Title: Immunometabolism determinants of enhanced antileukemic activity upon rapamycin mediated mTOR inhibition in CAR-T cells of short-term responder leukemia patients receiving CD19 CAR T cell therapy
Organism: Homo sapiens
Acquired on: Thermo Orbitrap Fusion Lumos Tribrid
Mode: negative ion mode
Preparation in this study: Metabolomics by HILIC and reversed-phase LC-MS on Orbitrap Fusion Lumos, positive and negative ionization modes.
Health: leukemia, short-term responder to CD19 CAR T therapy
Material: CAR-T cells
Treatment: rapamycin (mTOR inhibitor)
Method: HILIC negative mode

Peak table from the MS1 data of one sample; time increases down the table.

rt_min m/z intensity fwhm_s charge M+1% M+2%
9.67 100.9337 2.3e5 12 - - -
9.67 165.0856 1.2e5 9 - - -
9.67 165.0902 5.5e4 8 - - -
9.67 511.1284 4.4e4 10 - - -
9.67 195.9058 1.1e5 31 - - -
9.67 307.0865 7.9e4 13 - - -
9.67 287.9760 5.4e4 13 - - -
9.68 120.0383 5.1e4 39 - - -
9.69 114.9206 5.6e4 5 - - -
9.70 116.0100 1.5e5 16 - - -
9.70 233.0625 4.4e4 10 - - -
9.71 113.9890 8.4e4 66 - - -
9.71 131.0907 4.1e4 7 - - -
9.72 329.0813 1.0e5 12 - - -
9.72 116.9337 4.8e4 4 - - -
9.73 325.0890 1.9e5 10 1 10 -
9.73 114.9203 4.9e4 4 - - -
9.74 129.0558 1.6e5 72 - - -
9.74 298.0699 7.8e4 9 - - -
9.74 218.1033 4.6e4 4 - - -
9.75 98.0248 2.6e5 8 - - -
9.76 405.0672 4.8e4 10 - - -
9.76 198.8973 4.6e4 14 - - -
9.76 212.0905 4.2e4 8 - - -
9.77 116.0100 1.7e5 4 - - -
9.77 273.8911 4.7e4 9 - - -
9.78 196.9020 8.7e4 21 - - -
9.78 100.0041 7.5e4 11 - - -
9.78 315.9277 5.2e4 13 - - -
9.80 154.9475 2.6e5 14 - - -
9.80 115.0401 2.1e5 75 - - -
9.80 314.9293 1.5e5 8 - - -
9.80 173.9575 1.4e5 10 - - -
9.80 270.9260 6.9e4 9 - - -
9.80 286.9508 5.1e4 11 - - -
9.81 232.9789 1.9e5 11 - - -
9.81 254.9610 1.7e5 7 - - -
9.81 201.0255 1.3e5 10 1 21 14
9.81 219.9775 5.7e4 9 - - -
9.81 158.9932 5.6e4 20 - - -
9.81 114.9206 5.0e4 5 - - -
9.81 349.0689 4.4e4 7 - - -
9.82 144.9235 6.7e4 18 - - -
9.83 96.9763 2.8e5 39 - - -
9.83 299.0061 8.5e4 7 - - -
9.83 223.0200 4.7e4 8 - - -
9.83 278.9979 4.2e4 7 - - -
9.84 196.9943 4.2e5 10 - - -
9.84 256.9611 1.6e5 7 - - -
9.84 202.9390 4.5e4 3 - - -
9.84 334.9385 4.1e4 7 - - -
9.85 143.9915 1.2e5 7 - - -
9.85 270.9349 6.6e4 3 - - -
9.85 198.9905 5.5e4 9 - - -
9.85 135.9210 4.3e4 3 - - -
9.86 162.9399 1.9e5 2 - - -
9.86 263.0520 1.7e5 3 - - -
9.86 266.0266 5.0e4 2 - - -
9.86 330.9006 4.1e4 3 - - -
9.87 221.0307 2.9e5 3 - - -
9.87 159.9653 2.2e5 3 - - -
9.87 87.0200 2.0e5 9 - - -
9.87 281.1077 8.2e4 3 - - -
9.87 273.9787 6.1e4 3 - - -
9.87 328.9005 5.2e4 3 - - -
9.87 355.9196 4.0e4 2 - - -
9.88 263.0972 2.5e5 3 1 12 -
9.88 134.0473 1.8e5 3 - - -
9.88 144.9733 1.2e5 2 - - -
9.88 244.0827 6.9e4 3 - - -
9.88 262.0932 4.7e4 3 - - -
9.88 114.9205 4.1e4 5 - - -
9.89 210.9626 6.8e4 7 - - -
9.90 646.8770 3.8e5 5 1 16 -
9.90 129.0558 1.3e5 4 - - -
9.90 128.9596 1.1e5 6 - - -
9.90 356.9415 6.2e4 5 - - -
9.91 240.9522 1.9e5 4 - - -
9.91 744.8543 1.1e5 5 1 19 48
9.91 394.2519 8.3e4 5 - - -
9.92 436.9066 3.2e5 5 1 12 29
9.92 534.8837 1.4e5 7 1 11 35
9.92 171.0065 5.9e4 5 - - -
9.93 648.8755 1.7e5 6 1 15 -
9.93 130.9312 1.3e5 6 - - -
9.93 632.8614 9.8e4 6 1 11 43
9.93 228.0643 8.0e4 8 - - -
9.93 454.9191 6.6e4 5 - - -
9.93 132.9295 6.0e4 6 - - -
9.93 280.9656 5.6e4 6 - - -
9.93 146.9261 5.5e4 6 - - -
9.94 115.0401 1.8e5 2 - - -
9.96 93.0095 1.3e5 2 - - -
9.97 221.0307 3.1e5 3 - - -
9.97 130.0874 2.8e5 3 1 7 -
9.97 134.0473 1.3e5 3 - - -
9.97 273.9787 6.8e4 3 - - -
9.97 532.9253 5.3e4 5 - - -
9.97 114.9205 4.8e4 7 - - -
9.98 101.0245 3.1e5 31 1 6 -
9.98 87.0088 2.3e5 17 1 5 -
9.98 121.0295 1.5e5 5 - - -
9.99 159.9653 2.6e5 8 - - -
9.99 87.0200 2.2e5 12 - - -
9.99 434.9481 1.1e5 7 1 10 25
10.00 336.9711 1.4e5 17 1 11 -
10.00 123.9021 1.4e5 28 - - -
10.01 115.0401 1.9e5 10 - - -
10.01 132.9465 1.3e5 10 - - -
10.01 114.9363 5.6e4 31 - - -
10.01 134.9436 4.3e4 8 - - -
10.01 368.9122 6.0e4 13 - - -
10.01 466.8890 5.0e4 8 - - -
10.02 162.9399 1.9e5 10 - - -
10.02 406.8681 4.1e4 8 - - -
10.04 181.0718 2.5e5 14 1 7 -
10.04 248.9734 6.7e4 31 - - -
10.04 144.9235 5.5e4 17 - - -
10.04 125.9000 5.4e4 28 - - -
10.04 114.9204 4.2e4 4 - - -
10.05 238.9940 7.6e4 22 - - -
10.09 236.9529 4.0e5 15 - - -
10.09 121.0295 1.6e5 4 - - -
10.09 196.9019 7.5e4 22 - - -
10.09 160.0615 5.0e4 8 - - -
10.09 198.8973 4.8e4 19 - - -
10.11 100.9337 1.2e5 17 - - -
10.11 270.9350 1.0e5 23 - - -
10.11 115.9207 5.8e4 17 - - -
10.11 212.9648 4.5e4 23 - - -
10.12 116.0353 1.5e5 7 - - -
10.12 116.0100 7.6e4 22 - - -
10.12 314.9803 6.6e4 25 - - -
10.12 177.0340 5.8e4 6 - - -
10.13 114.9205 4.8e4 4 - - -
10.13 330.9560 4.3e4 20 - - -
10.14 330.9017 5.9e4 22 - - -
10.15 250.9816 9.6e4 22 - - -
10.15 159.9392 5.8e4 26 - - -
10.16 194.9059 4.5e5 23 - - -
10.16 217.0484 9.3e4 12 - - -
10.17 256.9611 2.1e5 22 - - -
10.17 195.9058 7.3e4 22 - - -
10.17 260.0710 6.4e4 19 - - -
10.17 148.0438 5.3e4 7 - - -
10.17 114.9203 4.6e4 3 - - -
10.18 272.8832 1.2e5 21 - - -
10.18 244.0674 6.4e4 6 - - -
10.21 114.9341 9.3e4 23 - - -
10.21 239.9701 7.7e4 61 - - -
10.21 349.0479 7.3e4 11 - - -
10.21 118.9269 5.3e4 23 - - -
10.21 178.9838 4.1e4 29 - - -
10.22 117.9287 2.1e5 23 - - -
10.22 278.0005 1.5e5 23 - - -
10.22 156.9444 4.4e4 26 - - -
10.23 115.0037 1.1e5 26 - - -
10.23 99.9258 6.9e4 25 - - -
10.24 132.8679 5.5e4 26 - - -
10.26 214.0081 7.8e4 5 - - -
10.26 288.9089 6.9e4 18 - - -
10.26 114.9205 4.5e4 11 - - -
10.26 202.9874 4.1e4 25 - - -
10.27 96.9763 3.4e5 19 - - -
10.27 129.0306 3.3e5 5 1 4 -
10.27 86.0248 1.6e5 5 - - -
10.27 334.9385 5.4e4 20 1 24 -
10.27 302.9960 4.1e4 5 - - -
10.28 208.9346 4.2e5 19 - - -
10.29 210.9314 1.9e5 20 - - -
10.29 286.9120 1.4e5 19 - - -
10.29 119.9470 6.4e4 22 - - -
10.29 173.0042 4.7e4 21 - - -
10.30 117.0557 6.6e4 107 - - -
10.30 333.0739 1.1e5 11 1 13 -
10.30 234.9211 1.1e5 22 - - -
10.30 221.0601 5.1e4 10 - - -
10.30 315.9276 4.9e4 20 - - -
10.30 209.9342 4.1e4 20 - - -
10.30 286.9508 4.1e4 22 - - -
10.31 235.9536 4.6e5 18 - - -
10.31 269.0813 9.3e4 8 - - -
10.31 78.9591 5.9e4 21 - - -
10.32 115.0401 2.0e5 19 - - -
10.32 201.0255 1.7e5 25 - - -
10.32 237.9498 1.1e5 20 - - -
10.32 236.9712 9.0e4 25 - - -
10.32 214.9685 5.5e4 24 - - -
10.32 114.0197 4.9e4 29 - - -
10.33 233.9243 1.0e5 22 - - -
10.34 313.9310 1.9e5 19 - - -
10.34 292.8915 1.4e5 20 - - -
10.34 96.9697 1.3e5 23 - - -
10.34 191.0198 1.2e5 15 - - -
10.34 310.9021 1.0e5 19 - - -
10.34 82.0299 8.9e4 6 - - -
10.34 270.9260 7.5e4 18 - - -
10.34 219.9775 5.6e4 20 - - -
10.35 144.0302 4.6e5 6 1 4 -
10.35 126.0197 4.3e5 5 1 5 -
10.35 234.9758 2.6e5 25 - - -
10.35 314.9290 1.4e5 20 - - -
10.35 292.9459 1.4e5 22 - - -
10.35 121.0445 7.6e4 33 - - -
10.35 229.0078 7.4e4 4 - - -
10.35 226.0334 6.4e4 6 - - -
10.35 113.9890 6.4e4 29 - - -
10.35 100.0041 5.8e4 28 - - -
10.35 257.0155 4.6e4 26 - - -
10.35 99.9716 4.6e4 26 - - -
10.35 285.0769 4.3e4 5 - - -
10.35 258.9573 4.2e4 22 - - -
10.36 254.9610 2.5e5 19 - - -
10.36 151.0708 1.2e5 62 - - -
10.36 239.9451 7.5e4 19 - - -
10.36 195.0448 6.0e4 16 - - -
10.38 274.0867 2.1e5 5 1 12 -
10.38 290.9422 4.4e4 20 - - -
10.39 88.0041 2.8e5 8 - - -
10.39 165.0193 2.5e5 11 1 10 -
10.39 121.0295 2.1e5 20 - - -
10.39 129.0558 1.6e5 69 - - -
10.39 299.0060 1.2e5 20 - - -
10.40 103.0037 1.8e5 7 - - -
10.40 99.0087 7.8e4 3 - - -
10.40 181.0143 6.0e4 3 - - -
10.40 237.0914 5.3e4 14 - - -
10.40 245.1030 4.4e4 6 - - -
10.40 178.9727 4.2e4 15 - - -
10.40 114.9205 4.1e4 5 - - -
10.41 232.9788 3.7e5 20 - - -
10.41 154.9474 3.5e5 25 - - -
10.41 282.1111 2.3e5 3 - - -
10.41 173.9575 2.2e5 22 - - -
10.41 170.0071 2.1e5 6 - - -
10.41 222.0989 2.1e5 3 - - -
10.41 285.9999 1.9e5 4 - - -
10.41 131.0350 1.9e5 9 - - -
10.41 290.9688 1.5e5 3 - - -
10.41 159.0663 1.4e5 6 - - -
10.41 72.9931 1.3e5 27 - - -
10.41 364.1143 9.4e4 3 - - -
10.41 311.1687 7.3e4 20 - - -
10.41 365.1921 6.4e4 2 - - -
10.41 325.1844 6.1e4 23 - - -
10.41 101.0608 6.1e4 3 - - -
10.41 263.9399 5.9e4 20 - - -
10.41 266.1335 5.5e4 3 - - -
10.41 276.9427 5.5e4 7 - - -
10.41 188.9817 4.8e4 3 - - -
10.41 231.0874 4.6e4 3 - - -
10.41 155.9470 4.5e4 23 - - -
10.41 185.0819 4.5e4 22 - - -
10.41 336.9642 4.3e4 8 - - -
10.41 341.9661 4.2e4 3 - - -
10.41 174.9540 3.4e5 25 - - -
10.41 293.1759 3.1e5 25 1 17 -
10.41 171.0663 3.0e5 3 - - -
10.41 298.0860 1.1e5 3 - - -
10.41 220.1098 9.9e4 3 - - -
10.41 320.9971 8.7e4 6 - - -
10.41 209.0795 8.5e4 3 - - -
10.41 386.1053 8.3e4 3 - - -
10.41 127.0765 7.4e4 3 - - -
10.41 128.0353 7.3e4 10 - - -
10.41 131.0714 7.0e4 30 - - -
10.41 236.1054 6.8e4 22 - - -
10.41 309.1709 6.3e4 21 - - -
10.41 252.0102 6.1e4 4 - - -
10.41 358.9462 5.9e4 4 - - -
10.41 130.0509 4.2e4 6 - - -
10.42 156.9973 4.5e5 18 - - -
10.42 87.0088 4.0e5 14 - - -
10.42 353.1024 3.3e5 2 1 21 -
10.42 123.1157 3.3e5 3 - - -
10.42 113.0244 2.8e5 5 - - -
10.42 250.0867 1.8e5 5 1 13 -
10.42 245.9837 1.5e5 4 - - -
10.42 116.0717 1.2e5 4 - - -
10.42 198.9903 1.2e5 2 - - -
10.42 222.1055 1.1e5 2 - - -
10.42 293.0811 9.5e4 2 - - -
10.42 402.9999 9.0e4 3 - - -
10.42 334.0135 7.1e4 2 - - -
10.42 468.1080 6.5e4 2 - - -
10.42 332.0898 4.9e4 4 - - -
10.42 355.9953 4.8e4 2 - - -
10.43 244.1461 3.5e5 2 - - -
10.43 94.9807 2.5e5 33 - - -
10.43 262.1566 2.3e5 3 - - -
10.43 143.0348 1.7e5 5 - - -
10.43 161.0456 1.5e5 6 - - -
10.43 273.9786 1.1e5 2 - - -
10.43 129.0194 6.0e4 23 - - -
10.43 99.0452 4.8e4 7 - - -
10.43 181.0351 4.2e4 2 - - -
10.44 192.1094 2.8e5 2 - - -
10.44 356.1159 1.1e5 2 - - -
10.44 353.2361 1.1e5 2 - - -
10.44 198.0748 4.8e4 2 - - -
10.44 180.0377 4.8e4 2 - - -
10.44 117.0014 4.1e4 2 - - -
10.45 616.1410 3.2e5 4 1 22 -
10.45 698.1444 2.5e5 2 - - -
10.45 780.1469 1.3e5 2 - - -
10.45 205.1187 1.3e5 2 - - -
10.45 121.0139 6.0e4 2 - - -
10.45 235.1216 5.7e4 2 - - -
10.45 352.2128 5.2e4 3 - - -
10.46 115.0401 2.1e5 8 - - -
10.46 239.0774 1.3e5 3 - - -
10.46 105.0194 4.1e4 20 - - -
10.47 308.0307 1.6e5 5 - - -
10.47 171.0277 1.4e5 6 - - -
10.47 85.0295 6.8e4 7 - - -
10.48 701.0238 3.8e5 5 - - -
10.48 116.9725 3.4e5 5 - - -
10.48 127.9966 1.7e5 6 - - -
10.48 783.0273 1.2e5 5 - - -
10.48 280.9788 1.1e5 5 - - -
10.48 362.9821 1.0e5 6 - - -
10.48 440.9976 8.8e4 7 - - -
10.48 691.1989 6.7e4 5 - - -
10.48 79.4499 5.5e4 5 - - -
10.49 76.2557 2.2e5 5 - - -
10.49 140.7876 2.2e5 6 - - -
10.49 76.2571 1.9e5 5 - - -
10.49 157.0119 1.8e5 6 - - -
10.49 141.2476 1.7e5 5 - - -
10.49 473.3303 1.4e5 8 - - -
10.49 99.0063 1.3e5 8 - - -
10.49 358.9949 1.2e5 7 - - -
10.49 96.7583 1.2e5 5 - - -
10.49 237.0356 1.1e5 4 - - -
10.49 117.2574 9.9e4 4 - - -
10.49 79.4510 6.0e4 3 - - -
10.50 155.0326 3.3e5 5 - - -
10.50 82.0033 2.2e5 5 - - -
10.50 139.2343 2.1e5 5 - - -
10.50 142.8331 1.9e5 5 - - -
10.50 96.7564 1.8e5 4 - - -
10.50 401.0419 1.3e5 4 - - -
10.50 114.0561 1.0e5 8 - - -
10.50 196.0590 9.5e4 6 - - -
10.50 97.0267 6.3e4 6 - - -
10.51 319.0384 1.3e5 6 - - -
10.51 276.9918 1.2e5 8 - - -
10.52 70.3379 1.5e5 5 - - -
10.53 85.0044 2.3e5 7 - - -
10.53 129.0193 1.1e5 10 - - -
10.54 313.0785 5.8e4 6 - - -
10.55 201.0200 1.4e5 9 - - -
10.55 239.0597 1.2e5 9 - - -
10.55 264.9919 9.2e4 9 - - -
10.55 76.9700 6.4e4 35 - - -
10.55 239.9700 4.9e4 12 - - -
10.55 117.0013 4.1e4 6 - - -
10.56 616.0265 3.5e5 2 1 17 -
10.56 194.9887 2.9e5 9 - - -
10.56 323.0444 2.6e5 3 - - -
10.56 280.9974 2.1e5 3 - - -
10.56 698.0299 1.9e5 2 - - -
10.56 222.0301 1.8e5 3 - - -
10.56 120.0167 1.1e5 6 - - -
10.56 235.1214 8.4e4 3 - - -
10.56 356.0013 7.1e4 2 - - -
10.56 352.2129 6.9e4 3 - - -
10.56 137.0277 6.2e4 4 - - -
10.56 222.0553 4.9e4 3 - - -
10.56 281.0516 4.8e4 2 - - -
10.56 520.0072 4.6e4 5 - - -
10.56 114.9362 4.5e4 4 - - -
10.56 763.0234 4.5e4 3 - - -
10.56 438.0041 4.1e4 4 - - -
10.57 266.0816 2.4e5 6 - - -
10.57 191.9949 1.5e5 3 - - -
10.57 599.0173 1.4e5 4 - - -
10.57 125.0044 9.7e4 4 - - -
10.57 110.0247 8.0e4 3 - - -
10.57 681.0201 7.8e4 4 - - -
10.57 259.9822 6.1e4 4 - - -
10.57 98.0247 6.1e4 3 - - -
10.57 106.9808 5.6e4 4 - - -
10.57 99.0452 4.5e4 8 - - -
10.58 435.0103 2.7e5 4 1 13 7
10.58 353.0072 2.4e5 4 1 9 -
10.58 517.0134 2.4e5 4 1 13 -
10.58 125.0067 2.3e5 4 - - -
10.58 116.9286 7.3e4 4 - - -
10.58 249.0220 7.0e4 3 - - -
10.58 582.0073 6.9e4 3 - - -
10.58 111.9473 4.8e4 4 - - -
10.58 664.0109 4.7e4 2 - - -
10.59 382.0666 1.0e5 4 - - -
10.59 500.0040 1.0e5 3 - - -
10.59 418.0010 9.0e4 3 - - -
10.59 88.0040 9.0e4 4 - - -
10.59 340.0197 6.4e4 3 - - -
10.59 235.0006 6.3e4 5 - - -
10.59 297.9726 6.0e4 3 - - -
